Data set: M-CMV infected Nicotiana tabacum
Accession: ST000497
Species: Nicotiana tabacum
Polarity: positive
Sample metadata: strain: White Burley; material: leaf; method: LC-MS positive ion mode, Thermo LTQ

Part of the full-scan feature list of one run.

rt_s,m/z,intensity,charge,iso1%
364,627.8,1.0e4,-,-
364,934.6,1.0e4,-,-
364,322.9,9.8e3,-,-
364,948.3,9.1e3,-,-
364,968.8,8.9e3,-,-
365,336.4,3.6e4,1,29
365,850.0,2.9e4,1,66
365,864.0,1.6e4,-,-
365,852.9,1.3e4,-,-
365,951.7,1.3e4,1,70
365,855.7,1.2e4,-,-
365,920.6,1.2e4,-,-
365,918.0,1.1e4,-,-
365,931.9,1.1e4,-,-
365,937.8,1.1e4,-,-
365,463.4,1.0e4,-,-
365,875.8,1.0e4,-,-
365,927.9,9.9e3,-,-
365,854.9,9.2e3,-,-
365,958.0,9.1e3,-,-
365,105.9,9.1e3,-,-
365,857.7,8.4e3,-,-
365,951.9,1.6e4,1,58
365,861.8,1.4e4,-,-
365,209.2,1.2e4,-,-
365,223.3,1.2e4,-,-
365,747.6,1.2e4,-,-
365,840.7,1.1e4,-,-
365,823.8,1.0e4,-,-
365,685.6,8.7e3,-,-
366,923.8,1.7e4,1,74
366,935.8,1.4e4,1,62
366,929.1,1.3e4,-,-
366,187.2,9.1e3,-,-
366,982.8,9.0e3,-,-
366,862.9,1.4e4,-,-
366,574.0,1.0e4,-,-
366,779.1,9.7e3,-,-
367,800.9,3.8e4,-,-
367,882.1,3.6e4,-,-
